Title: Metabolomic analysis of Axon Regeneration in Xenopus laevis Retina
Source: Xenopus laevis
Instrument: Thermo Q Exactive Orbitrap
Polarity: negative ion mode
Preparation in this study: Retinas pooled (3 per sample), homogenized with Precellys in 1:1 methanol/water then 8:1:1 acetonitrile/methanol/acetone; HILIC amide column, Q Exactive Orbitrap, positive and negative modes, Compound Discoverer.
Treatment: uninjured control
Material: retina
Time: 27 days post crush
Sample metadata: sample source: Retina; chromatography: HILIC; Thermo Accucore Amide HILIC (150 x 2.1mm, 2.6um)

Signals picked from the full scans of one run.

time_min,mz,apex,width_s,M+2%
2.30,172.941,2.4e3,17,-
2.30,174.864,1.9e3,6,-
2.30,148.952,1.8e3,5,-
2.32,68.994,2.4e4,5,-
2.32,214.134,2.3e4,9,-
2.32,182.810,1.4e4,4,-
2.32,135.970,1.4e4,4,-
2.32,172.091,5.9e3,16,-
2.32,87.711,2.0e3,7,-
2.33,107.993,4.0e4,6,-
2.33,142.896,2.3e4,8,-
2.33,194.988,1.5e4,20,-
2.33,102.956,1.3e4,6,-
2.33,104.953,5.1e3,12,-
2.33,265.148,3.6e3,12,-
2.33,145.949,3.3e3,15,-
2.33,520.910,2.3e3,9,-
2.33,161.849,2.1e3,6,-
2.35,789.385,2.9e3,9,-
2.35,139.896,2.3e3,13,-
2.40,138.859,3.0e4,18,-
2.40,186.103,2.7e4,14,-
2.40,68.994,2.5e4,10,-
2.40,173.084,1.4e4,5,-
2.40,178.977,1.2e4,22,-
2.40,224.803,5.5e3,13,-
2.40,87.710,2.2e3,14,-
2.40,126.904,1.8e3,29,-
2.42,190.928,4.1e4,6,-
2.42,84.950,3.4e4,4,-
2.42,186.001,3.2e4,7,-
2.42,135.970,1.4e4,7,-
2.42,105.018,6.5e3,6,-
2.42,91.025,3.4e3,9,-
2.42,837.528,3.2e3,28,-
2.45,180.878,4.1e3,14,-
2.45,789.405,2.0e3,10,-
2.47,173.084,1.4e4,3,-
2.47,287.151,1.8e3,8,-
2.49,82.971,4.1e4,8,-
2.49,180.972,3.5e4,5,-
2.49,128.959,3.0e4,7,-
2.49,84.950,2.5e4,7,-
2.49,118.013,9.3e3,13,-
2.49,146.965,5.8e3,10,-
2.49,836.525,4.8e3,5,-
2.51,180.899,2.0e4,4,-
2.51,159.869,1.7e4,15,-
2.51,189.931,1.7e4,8,-
2.51,166.832,1.1e4,8,-
2.51,191.854,1.1e4,8,-
2.51,183.848,2.0e3,5,-
2.51,267.848,1.9e3,8,-
2.51,161.849,1.9e3,14,-
2.52,127.896,5.6e3,16,-
2.52,288.088,3.3e3,18,-
2.52,316.727,2.6e3,6,-
2.54,186.001,2.8e4,5,-
2.54,172.084,4.9e3,13,-
2.54,132.869,4.5e3,12,-
2.54,141.867,3.0e3,6,-
2.54,231.810,1.8e3,10,-
2.56,68.994,1.9e4,4,-
2.56,129.975,1.8e4,6,-
2.56,142.896,1.4e4,8,-
2.56,146.938,1.3e4,8,-
2.56,384.936,8.9e3,8,-
2.56,214.880,8.7e3,9,-
2.56,135.030,7.7e3,5,-
2.56,309.958,4.0e3,20,-
2.58,157.871,3.9e4,7,-
2.58,123.901,3.7e4,25,-
2.58,125.899,1.7e4,25,-
2.58,125.898,1.2e4,26,-
2.58,105.959,6.9e3,12,-
2.58,275.824,5.9e3,12,-
2.58,229.791,3.7e3,22,-
2.58,214.833,3.4e3,10,-
2.58,132.863,2.8e3,9,-
2.59,146.907,4.1e3,17,-
2.61,135.030,1.1e4,3,-
2.63,139.001,3.7e4,15,-
2.63,186.103,3.3e4,9,-
2.63,68.994,3.0e4,4,-
2.63,164.004,2.1e4,13,-
2.63,172.083,1.1e4,25,-
2.63,195.805,6.0e3,5,-
2.63,87.706,2.0e3,8,-
2.65,186.001,3.7e4,4,-
2.65,248.960,3.0e4,4,-
2.65,196.811,2.9e4,14,-
2.65,170.870,2.2e4,4,-
2.65,129.975,2.0e4,4,-
2.65,158.846,2.0e4,4,-
2.65,189.931,1.9e4,5,-
2.65,135.970,1.7e4,14,-
2.65,118.013,1.6e4,5,-
2.65,172.867,1.5e4,4,-
2.65,173.084,1.5e4,18,-
2.65,146.938,1.4e4,6,-
2.65,316.948,1.3e4,5,-
2.65,102.956,1.3e4,5,-
2.65,182.896,9.4e3,5,-
2.65,105.959,8.1e3,4,-
2.65,384.936,7.8e3,5,-
2.65,196.946,7.7e3,5,-
2.65,146.965,7.5e3,5,-
2.65,325.184,6.9e3,4,-
2.65,224.803,6.7e3,5,-
2.65,126.880,5.9e3,5,-
2.65,245.947,4.4e3,5,-
2.65,145.941,4.2e3,6,-
2.65,203.844,3.9e3,6,-
2.65,219.855,3.6e3,6,-
2.65,115.003,3.4e3,15,-
2.65,267.953,3.2e3,8,-
2.65,167.931,2.7e3,9,-
2.65,204.944,2.5e3,3,-
2.65,159.859,2.2e3,9,-
2.65,148.906,2.1e3,24,-
2.65,240.855,2.1e3,8,-
2.65,788.525,2.0e3,10,-
2.65,419.084,1.8e3,19,-
2.70,194.988,1.7e4,9,-
2.70,789.364,2.6e3,5,-
2.70,84.989,2.0e3,50,-
2.72,248.973,2.0e3,8,-
2.77,186.103,4.1e4,8,-
2.77,196.811,2.8e4,6,-
2.77,129.975,2.6e4,5,-
2.77,164.004,1.6e4,6,-
2.77,172.083,1.4e4,6,-
2.77,260.141,9.5e3,23,-
2.77,105.959,9.0e3,14,-
2.77,112.987,8.9e3,5,-
2.77,245.947,7.0e3,12,-
2.77,225.897,5.3e3,8,-
2.77,215.868,4.9e3,7,-
2.77,181.899,3.1e3,25,-
2.77,112.989,2.8e3,12,-
2.77,332.123,1.9e3,34,-
2.79,197.802,9.5e3,7,-
2.79,195.805,7.6e3,9,-
2.79,432.096,4.1e3,20,-
2.79,179.840,3.4e3,16,-
2.80,368.084,5.2e3,16,-
2.80,518.074,3.7e3,6,-
2.80,789.410,2.1e3,14,-
2.82,170.870,4.4e4,6,-
2.82,209.068,3.8e4,20,-
2.82,146.938,3.6e4,5,-
2.82,386.075,3.6e4,20,-
2.82,135.970,3.6e4,6,-
2.82,189.931,3.5e4,4,-
2.82,68.994,3.5e4,27,-
2.82,316.948,3.4e4,5,-
2.82,158.846,3.4e4,6,-
2.82,157.872,3.3e4,4,-
2.82,172.867,3.0e4,6,-
2.82,328.128,2.9e4,13,-
2.82,178.815,2.9e4,6,-
2.82,155.970,2.4e4,4,-
2.82,218.817,2.3e4,15,-
2.82,194.988,2.3e4,14,-
2.82,220.814,2.3e4,6,-
2.82,300.097,2.2e4,6,-
2.82,235.926,2.1e4,6,-
2.82,231.931,2.1e4,5,-
2.82,166.832,2.1e4,5,-
2.82,191.000,2.0e4,10,-
2.82,298.943,2.0e4,6,-
2.82,325.184,1.8e4,6,-
2.82,264.935,1.8e4,9,-
2.82,196.946,1.8e4,7,-
2.82,178.977,1.8e4,36,-
2.82,168.989,1.8e4,42,-
2.82,181.036,1.8e4,5,-
2.82,172.091,1.7e4,15,-
2.82,171.007,1.7e4,5,-
2.82,384.936,1.7e4,5,-
2.82,182.896,1.6e4,6,-
2.82,206.012,1.6e4,16,-
2.82,146.965,1.6e4,6,-
2.82,102.956,1.5e4,7,-
2.82,332.922,1.4e4,6,-
2.82,314.112,1.4e4,23,-
2.82,191.854,1.3e4,7,-
2.82,311.169,1.3e4,4,-
2.82,142.896,1.2e4,6,-
2.82,119.946,1.2e4,7,-
2.82,179.902,1.2e4,15,-
2.82,156.056,1.2e4,9,-
2.82,258.916,1.2e4,6,-
2.82,170.943,1.1e4,10,-
2.82,114.016,1.1e4,7,-
2.82,214.880,1.1e4,8,-
2.82,222.829,1.1e4,6,-
2.82,126.880,1.1e4,5,-
2.82,172.090,1.0e4,9,-
2.82,159.869,1.0e4,4,-
2.82,185.865,1.0e4,7,-
2.82,236.096,9.9e3,5,-
2.82,246.125,9.9e3,12,-
2.82,238.931,9.8e3,6,-
2.82,259.001,9.6e3,26,-
2.82,118.004,9.2e3,53,-
2.82,222.080,9.0e3,20,-
2.82,339.200,8.8e3,7,-
2.82,321.103,8.5e3,6,-
2.82,287.078,8.4e3,6,-
2.82,150.941,8.1e3,19,-
2.82,162.902,8.1e3,16,-
2.82,263.115,8.0e3,6,-
2.82,167.931,8.0e3,9,-
2.82,231.071,7.8e3,13,-
2.82,270.065,7.7e3,15,-
2.82,307.961,7.7e3,10,-
2.82,222.811,7.7e3,5,-
2.82,197.889,7.4e3,6,-
2.82,161.849,7.4e3,5,-
2.82,452.923,7.4e3,9,-
2.82,118.930,7.3e3,6,-
2.82,275.824,7.3e3,6,-
2.82,197.963,7.2e3,8,-
2.82,188.933,7.2e3,12,-
2.82,400.910,7.1e3,6,-
2.82,199.809,7.1e3,8,-
2.82,169.873,7.0e3,4,-
2.82,159.994,7.0e3,6,-
2.82,145.941,7.0e3,12,-
2.82,273.827,6.9e3,6,-
2.82,110.999,6.8e3,28,-
2.82,108.934,6.7e3,7,-
2.82,204.944,6.6e3,7,-
2.82,163.846,6.5e3,7,-
2.82,265.851,6.5e3,12,-
2.82,312.973,6.5e3,40,-
2.82,152.925,6.1e3,5,-
2.82,203.018,5.9e3,15,-
2.82,267.953,5.5e3,7,-
2.82,194.924,5.4e3,6,-
2.82,253.827,5.4e3,7,-
2.82,209.061,5.4e3,4,-
2.82,265.148,5.3e3,19,-
2.82,520.910,5.3e3,12,-
2.82,121.003,5.2e3,29,-
2.82,157.967,5.2e3,15,-
2.82,181.837,5.1e3,7,-
2.82,159.878,5.1e3,20,-
2.82,226.824,5.0e3,14,-
2.82,173.004,4.9e3,7,-
2.82,144.893,4.8e3,10,-
2.82,115.003,4.6e3,15,-
2.82,256.822,4.5e3,9,-
2.82,126.904,4.4e3,6,-
2.82,436.071,4.3e3,10,-
2.82,124.923,4.0e3,19,-
2.82,594.322,4.0e3,27,-
2.82,267.848,4.0e3,12,-
2.82,156.996,3.8e3,17,-
2.82,141.867,3.7e3,12,-
2.82,232.930,3.7e3,12,-
2.82,264.135,3.4e3,28,-
2.82,211.830,3.4e3,9,-
2.82,297.869,3.2e3,6,-
2.82,116.927,3.2e3,10,-
2.82,486.068,3.2e3,22,-
2.82,261.813,3.1e3,16,-
2.82,226.801,3.0e3,21,-
2.82,174.088,3.0e3,24,-
2.82,210.823,2.7e3,12,-
2.82,333.938,2.7e3,7,-
2.82,237.765,2.5e3,7,-
2.82,247.790,2.4e3,7,-
2.82,87.714,2.3e3,9,-
2.82,91.876,2.2e3,8,-
2.82,309.067,2.1e3,10,-
2.82,296.982,2.0e3,30,-
2.82,142.909,1.9e3,12,-
2.82,186.918,1.9e3,9,-
2.82,197.836,1.9e3,8,-
2.82,131.034,1.8e3,7,-
2.82,280.983,1.7e3,13,-
2.84,261.144,2.2e3,13,-
2.87,196.811,3.5e4,7,-
2.87,195.805,9.6e3,5,-
2.87,153.991,9.5e3,29,-
2.87,156.056,9.1e3,6,-
2.87,221.852,8.2e3,13,-
2.87,408.179,3.3e3,22,-
2.87,87.709,2.6e3,15,-
2.87,82.952,2.4e3,8,-
2.87,182.899,1.8e3,13,-
2.89,135.030,4.5e4,4,-
2.89,139.001,2.6e4,5,-
2.89,259.816,1.6e4,8,-
2.89,172.083,1.3e4,13,-
2.89,318.087,6.3e3,13,-
2.89,177.844,4.9e3,8,-
2.89,180.989,4.3e3,36,-
2.89,172.093,2.6e3,21,-
2.89,180.878,2.1e3,12,-
2.89,190.894,2.1e3,12,-
2.89,197.798,2.0e3,16,-
2.89,160.007,2.0e3,31,-
2.89,220.100,1.9e3,6,-
2.91,344.979,1.8e4,38,-
2.91,159.869,9.8e3,10,-
2.91,262.976,8.1e3,54,-
2.91,337.081,4.0e3,7,-
2.91,130.991,2.7e3,27,-
2.91,387.026,2.6e3,15,-
2.91,87.708,2.0e3,6,-
2.93,105.018,2.8e4,3,-
2.93,102.956,2.4e4,4,-
2.93,118.013,1.8e4,6,-
2.93,258.985,8.9e3,42,-
2.93,130.956,7.8e3,7,-
2.93,104.953,7.7e3,4,-
2.93,88.003,6.7e3,6,-
2.93,208.987,4.6e3,13,-
2.93,258.819,3.8e3,19,-
2.93,245.793,3.4e3,8,-
2.93,323.014,2.6e3,30,-
2.93,208.826,2.5e3,24,-
2.93,121.943,1.9e3,8,-
2.94,164.836,2.3e4,6,-
2.94,297.153,2.4e3,5,-
2.94,87.712,1.9e3,18,-
2.96,128.959,4.2e4,3,-
2.96,316.948,2.0e4,7,-
2.96,384.936,8.8e3,8,-
2.96,146.965,7.5e3,8,-
2.96,339.200,5.5e3,17,-
2.96,306.919,2.8e3,7,-
2.96,265.951,2.6e3,8,-
2.96,87.711,2.1e3,21,-
2.96,326.188,2.1e3,13,-
2.96,176.836,1.8e3,9,-
2.98,248.960,3.8e4,7,-
2.98,148.952,2.3e3,8,-
2.98,87.713,2.2e3,6,-
2.98,131.035,2.2e3,5,-
3.01,195.817,3.1e3,14,-
3.01,87.715,2.9e3,10,-
3.01,345.982,2.0e3,16,-
3.03,200.119,4.4e4,16,-
3.03,144.991,2.7e4,46,-
3.03,139.001,2.3e4,4,-
3.03,391.189,2.3e4,7,-
3.03,200.805,2.3e4,24,-
3.03,336.078,2.2e4,20,-
3.03,172.083,1.7e4,17,-
3.03,172.091,1.2e4,13,-
3.03,174.094,1.2e4,7,-
3.03,345.183,1.2e4,29,-
3.03,294.982,1.2e4,41,-
3.03,352.073,9.4e3,4,-
3.03,172.092,6.4e3,12,-
3.03,236.096,6.2e3,19,-
3.03,288.087,5.0e3,5,-
3.03,209.004,4.0e3,35,-
3.03,245.989,3.8e3,10,-
3.03,216.877,3.0e3,14,-
3.03,272.062,2.9e3,10,-
3.03,197.815,2.9e3,8,-
3.03,459.177,2.8e3,6,-
3.03,224.983,2.8e3,27,-
3.03,112.972,2.7e3,19,-
3.03,300.093,2.6e3,8,-
3.03,308.998,2.5e3,10,-
3.03,238.093,2.3e3,17,-
3.03,429.145,2.2e3,27,-
3.03,419.084,2.2e3,9,-
3.03,220.099,2.2e3,10,-
3.03,118.991,2.1e3,8,-
3.03,195.818,2.0e3,6,-
3.05,362.970,5.3e3,39,-
3.05,433.236,2.6e3,32,-
3.05,789.378,2.4e3,10,-
3.08,247.790,1.8e3,10,-
3.10,186.001,4.6e4,4,-
3.10,180.899,4.6e4,4,-
3.10,170.870,4.0e4,4,-
3.10,248.960,3.9e4,4,-
3.10,107.993,3.5e4,5,-
3.10,381.160,3.3e4,4,28
3.10,209.833,3.1e4,4,-
3.10,189.931,3.1e4,4,-
3.10,158.846,3.0e4,4,-
3.10,138.859,2.7e4,4,-
3.10,194.988,2.2e4,13,-
3.10,139.001,2.2e4,5,-
3.10,172.867,2.1e4,4,-
3.10,146.938,2.0e4,5,-
3.10,259.816,2.0e4,4,-
3.10,203.799,1.8e4,24,-
3.10,105.018,1.8e4,4,-
3.10,155.970,1.8e4,5,-
3.10,166.832,1.7e4,4,-
